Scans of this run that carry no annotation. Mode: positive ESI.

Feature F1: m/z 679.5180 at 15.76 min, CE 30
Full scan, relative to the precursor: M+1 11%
high [> 25 %]: 106.1117 / 427.3613 / 495.2692 / 551.3286 / 607.3950 / 663.4520

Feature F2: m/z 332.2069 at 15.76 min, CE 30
high [> 25 %]: 132.9776 / 144.0594 / 169.0857 / 208.9789

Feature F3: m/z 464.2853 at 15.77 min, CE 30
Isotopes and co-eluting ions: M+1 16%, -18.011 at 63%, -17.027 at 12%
high [> 25 %]: 74.0963 / 76.2986 / 83.4457 / 88.1120 / 325.1949

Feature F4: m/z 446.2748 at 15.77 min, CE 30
high [> 25 %]: 50.0032 / 88.1118 / 288.9398 / 310.9981

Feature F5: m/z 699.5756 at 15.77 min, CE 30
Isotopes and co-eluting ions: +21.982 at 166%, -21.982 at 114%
high [> 25 %]: 151.1739 / 157.0490 / 226.8705 / 246.8457 / 281.7491 / 359.3423

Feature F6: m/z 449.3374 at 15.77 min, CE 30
high [> 25 %]: 59.0604 / 189.3755 | mid [5–25 %]: 50.1700 / 53.4404 / 88.7157 / 170.3830 / 294.1628

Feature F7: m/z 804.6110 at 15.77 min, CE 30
high [> 25 %]: 184.0730 | mid [5–25 %]: 185.0764 | low [≤ 5 %]: 86.0961 / 186.0768

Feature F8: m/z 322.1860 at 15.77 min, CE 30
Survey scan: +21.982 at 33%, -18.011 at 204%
high [> 25 %]: 51.6506 / 69.4143 / 107.8496 / 119.3419 / 208.7150 / 244.6273

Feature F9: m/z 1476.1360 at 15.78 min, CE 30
high [> 25 %]: 589.5555 / 605.5500 | mid [5–25 %]: 590.5601 / 606.5543

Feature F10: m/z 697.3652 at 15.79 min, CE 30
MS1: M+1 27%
high [> 25 %]: 87.9028 / 234.2331 / 311.2950 / 355.3933

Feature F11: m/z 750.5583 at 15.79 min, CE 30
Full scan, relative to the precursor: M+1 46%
high [> 25 %]: 88.1118 | mid [5–25 %]: 176.9000 / 213.1214 / 250.1337 / 561.5991 / 608.5616 / 609.5626

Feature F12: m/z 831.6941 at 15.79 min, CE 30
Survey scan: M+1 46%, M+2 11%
high [> 25 %]: 102.1275 / 589.5552 | mid [5–25 %]: 169.9646 / 174.9816 / 184.0737 / 429.4387 / 690.5441

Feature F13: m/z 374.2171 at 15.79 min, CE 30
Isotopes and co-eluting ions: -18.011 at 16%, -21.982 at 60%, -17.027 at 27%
high [> 25 %]: 53.9228 / 59.0602 / 66.2150 / 128.5328 / 154.3925

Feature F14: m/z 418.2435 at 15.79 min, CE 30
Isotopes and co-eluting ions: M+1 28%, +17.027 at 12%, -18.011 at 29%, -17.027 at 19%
high [> 25 %]: 74.0349 / 88.1120 / 201.1823 / 208.0476 / 398.1595

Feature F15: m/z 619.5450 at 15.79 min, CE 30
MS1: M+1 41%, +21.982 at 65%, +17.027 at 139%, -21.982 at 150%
high [> 25 %]: 81.0698 / 95.0852 / 109.1013 / 135.1164 / 149.1326 / 619.5492 | mid [5–25 %]: 66.9290 / 121.1013 / 161.1335 / 163.1478 / 175.1488 / 184.0724 / 373.3788

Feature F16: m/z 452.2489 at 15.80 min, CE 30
high [> 25 %]: 70.9853 / 89.0598 / 133.0854 / 220.1588 / 239.8686

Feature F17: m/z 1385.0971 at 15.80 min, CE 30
high [> 25 %]: 319.9755 / 346.7343 / 481.1831 / 609.9884 / 1173.8937

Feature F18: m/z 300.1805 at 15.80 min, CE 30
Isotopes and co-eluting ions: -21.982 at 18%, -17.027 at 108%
high [> 25 %]: 53.1034

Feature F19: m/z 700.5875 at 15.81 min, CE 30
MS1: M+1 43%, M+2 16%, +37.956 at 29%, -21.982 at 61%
high [> 25 %]: 101.7287 / 110.8114 / 116.5585 / 121.4652

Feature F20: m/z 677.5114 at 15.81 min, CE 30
high [> 25 %]: 677.5086 | mid [5–25 %]: 184.0750 / 224.9875 / 267.3278 / 268.8643 / 282.0543 / 649.7108

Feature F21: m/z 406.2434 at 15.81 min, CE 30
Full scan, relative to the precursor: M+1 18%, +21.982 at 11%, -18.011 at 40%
high [> 25 %]: 52.9762 / 64.0296 / 92.0415 / 99.9676 / 106.0170 / 113.8483 / 122.9476 / 134.9348 / 136.1226 / 145.9572 / 154.8712 / 185.1410 / 209.9167 / 234.0103 / 235.2943 / 273.2512 / 296.9373 / 333.1253

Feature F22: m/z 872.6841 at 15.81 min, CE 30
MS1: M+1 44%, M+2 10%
high [> 25 %]: 184.0733 | mid [5–25 %]: 114.3197 / 378.5291 / 814.6327

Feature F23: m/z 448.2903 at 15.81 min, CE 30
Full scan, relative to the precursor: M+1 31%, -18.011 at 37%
high [> 25 %]: 53.0463 / 59.0604 / 88.1121 / 97.0647 / 167.0370 / 232.8228 / 362.4126

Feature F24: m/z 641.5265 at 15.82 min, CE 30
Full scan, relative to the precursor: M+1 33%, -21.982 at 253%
high [> 25 %]: 641.5297 | mid [5–25 %]: 111.0443 / 141.0177 / 143.0906 / 329.8238

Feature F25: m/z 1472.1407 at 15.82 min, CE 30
high [> 25 %]: 339.2904 / 589.5559 | mid [5–25 %]: 256.9408 / 272.7557 / 404.2952 / 476.4196 / 590.5624 / 628.1390

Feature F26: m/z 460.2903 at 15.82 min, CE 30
high [> 25 %]: 119.0852 / 131.1720 / 159.0654 / 220.1226 / 383.3131

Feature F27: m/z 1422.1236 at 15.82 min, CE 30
high [> 25 %]: 551.5387 / 589.5535 | mid [5–25 %]: 295.1828 / 891.7480 / 1218.5763

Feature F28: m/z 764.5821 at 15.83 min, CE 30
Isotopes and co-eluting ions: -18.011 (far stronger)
high [> 25 %]: 102.1274 / 184.0733 / 185.0769 | mid [5–25 %]: 88.9049 / 164.0083 / 186.0783 / 309.1333 / 391.8181 / 535.4689 / 721.5187

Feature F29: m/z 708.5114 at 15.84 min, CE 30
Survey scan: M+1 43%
high [> 25 %]: 495.2661 / 551.3311 / 607.3891 / 663.4502 | mid [5–25 %]: 147.0220 / 439.2042

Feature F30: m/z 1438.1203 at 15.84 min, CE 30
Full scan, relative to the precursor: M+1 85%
high [> 25 %]: 551.5407 / 605.5499 | mid [5–25 %]: 184.0747 / 381.9815 / 606.5555 / 1273.1403

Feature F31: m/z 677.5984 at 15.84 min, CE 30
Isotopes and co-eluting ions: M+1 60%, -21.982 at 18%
high [> 25 %]: 90.6958 / 96.8431 / 606.9421

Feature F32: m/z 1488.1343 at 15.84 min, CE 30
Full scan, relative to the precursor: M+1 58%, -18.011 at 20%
high [> 25 %]: 339.2896 / 605.5503 | mid [5–25 %]: 184.0741 / 259.1670 / 265.2530 / 404.2921 / 601.5499 / 606.5547 / 631.5657 | low [≤ 5 %]: 177.2305

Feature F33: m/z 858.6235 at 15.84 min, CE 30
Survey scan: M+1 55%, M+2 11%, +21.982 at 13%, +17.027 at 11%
high [> 25 %]: 95.0852 / 97.1015 / 107.0861 / 121.1018 / 135.1165 / 147.1180 / 149.1320 / 163.1493 / 184.0739 / 809.9047 / 858.6247

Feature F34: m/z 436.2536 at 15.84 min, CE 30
high [> 25 %]: 149.0231 / 167.0342 | mid [5–25 %]: 53.0741 / 71.0855 / 100.1269

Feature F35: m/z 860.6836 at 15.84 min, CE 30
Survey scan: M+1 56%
high [> 25 %]: 184.0727 | mid [5–25 %]: 92.4453 / 96.6484 / 168.7503 / 234.4790 / 802.6237

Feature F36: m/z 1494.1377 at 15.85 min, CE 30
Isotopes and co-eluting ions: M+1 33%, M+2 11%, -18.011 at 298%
high [> 25 %]: 184.0728 / 605.5497 / 606.5540 / 607.5571 | mid [5–25 %]: 184.0904 / 453.0959 / 608.5528 | low [≤ 5 %]: 329.3015 / 1361.1156

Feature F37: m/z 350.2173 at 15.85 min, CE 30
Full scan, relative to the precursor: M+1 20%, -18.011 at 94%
high [> 25 %]: 182.0279

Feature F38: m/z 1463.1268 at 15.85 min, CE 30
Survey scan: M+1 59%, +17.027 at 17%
high [> 25 %]: 339.2888 / 605.5497 / 606.5536 | mid [5–25 %]: 340.2928 / 378.2770 | low [≤ 5 %]: 265.2527 / 293.2835

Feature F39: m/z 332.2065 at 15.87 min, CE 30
high [> 25 %]: 54.9957 / 64.9215 / 64.9581 / 68.0825 / 68.9984 / 71.9829 / 72.9046 / 88.0496 / 88.1123 / 100.1402 / 113.0939 / 124.8357 / 130.1500 / 135.0631 / 143.0517 / 159.9942 / 183.0992 / 205.9994

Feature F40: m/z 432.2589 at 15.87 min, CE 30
high [> 25 %]: 68.0056 / 88.1121 / 164.1931 / 239.0927

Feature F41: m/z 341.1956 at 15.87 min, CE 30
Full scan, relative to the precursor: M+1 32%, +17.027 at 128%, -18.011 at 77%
high [> 25 %]: 52.9855 / 122.4564 / 160.3802 / 198.9379

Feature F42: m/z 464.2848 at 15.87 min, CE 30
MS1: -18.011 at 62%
high [> 25 %]: 55.3076 / 74.0962 / 118.3648 / 249.2335 / 404.6651

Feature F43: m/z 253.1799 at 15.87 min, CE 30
high [> 25 %]: 66.7899 / 92.2716 / 125.6587

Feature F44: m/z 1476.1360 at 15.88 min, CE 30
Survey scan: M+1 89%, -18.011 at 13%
high [> 25 %]: 589.5554 / 605.5500 | mid [5–25 %]: 184.0735 / 459.3286 / 606.5508 / 1067.5966 / 1383.9543 | low [≤ 5 %]: 378.1291

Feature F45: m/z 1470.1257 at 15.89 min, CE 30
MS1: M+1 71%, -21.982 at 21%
high [> 25 %]: 339.2881 / 363.2893 / 392.2919 | mid [5–25 %]: 294.3143 / 307.3008 / 325.2746 / 364.2946 / 378.2773 / 575.5436 / 613.5573 / 886.2783 | low [≤ 5 %]: 665.2971

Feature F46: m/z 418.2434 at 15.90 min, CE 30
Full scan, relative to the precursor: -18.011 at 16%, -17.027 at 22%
high [> 25 %]: 65.0489 / 78.6657 / 85.1889 / 106.6246 / 108.3952 / 121.4620 / 172.8878 / 333.6097

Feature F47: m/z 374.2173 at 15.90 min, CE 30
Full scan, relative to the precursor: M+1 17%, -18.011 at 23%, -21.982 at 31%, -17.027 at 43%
high [> 25 %]: 64.2635 / 65.7423 / 74.4285 / 113.1595 / 233.5712

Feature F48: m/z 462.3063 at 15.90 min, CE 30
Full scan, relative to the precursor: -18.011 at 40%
high [> 25 %]: 67.0468 / 111.3504 / 123.3876 / 132.0695 / 310.7624

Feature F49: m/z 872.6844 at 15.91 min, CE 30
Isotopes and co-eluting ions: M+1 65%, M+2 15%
high [> 25 %]: 184.0731 | mid [5–25 %]: 814.6311

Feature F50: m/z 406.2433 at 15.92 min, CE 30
high [> 25 %]: 54.4033 / 56.6046 / 57.0359 / 106.8072 / 146.2934 / 180.4227 / 197.8738 / 217.6923 / 395.1249

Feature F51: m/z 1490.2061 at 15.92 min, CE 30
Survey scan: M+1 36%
high [> 25 %]: 184.0731 | mid [5–25 %]: 185.0768

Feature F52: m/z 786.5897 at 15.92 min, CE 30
high [> 25 %]: 184.0732

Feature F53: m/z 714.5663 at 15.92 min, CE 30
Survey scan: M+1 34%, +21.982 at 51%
high [> 25 %]: 102.5054 / 109.2970 / 139.9943 / 442.4213

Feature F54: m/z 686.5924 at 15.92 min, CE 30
high [> 25 %]: 78.6938 / 137.8633 / 163.1970 / 227.6652

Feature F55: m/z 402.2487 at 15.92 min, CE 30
high [> 25 %]: 53.2426 / 55.2565 / 75.2838 / 117.2831 / 199.5761 / 290.2054

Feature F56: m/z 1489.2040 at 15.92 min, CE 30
high [> 25 %]: 184.0731

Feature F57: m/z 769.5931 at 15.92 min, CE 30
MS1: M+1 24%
high [> 25 %]: 85.1014 / 120.9667 / 164.0089 / 606.5564 / 628.5662 | mid [5–25 %]: 92.8819 / 160.2074 / 202.9169 / 225.8897 / 377.8055 / 726.5140

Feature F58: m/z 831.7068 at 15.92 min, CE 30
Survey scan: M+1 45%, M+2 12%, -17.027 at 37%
high [> 25 %]: 184.0731

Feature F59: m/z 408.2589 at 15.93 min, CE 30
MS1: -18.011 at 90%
high [> 25 %]: 76.3194 / 123.1586

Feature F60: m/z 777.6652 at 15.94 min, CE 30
high [> 25 %]: 184.0731 | mid [5–25 %]: 185.0765 / 186.0778

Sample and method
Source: Caenorhabditis elegans
MS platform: Thermo Orbitrap ID-X Tribrid
Run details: genotype: wild type; time: day 1 adult; method: positive mode lipidomics, C18; medium: NGM plates with OP50, 51 mM NaCl; material: whole worms (day 1 adults); chromatography: Reversed phase; Thermo Accucore Vanquish C18+ UHPLC (100 x 2.1mm, 1.5um)
Data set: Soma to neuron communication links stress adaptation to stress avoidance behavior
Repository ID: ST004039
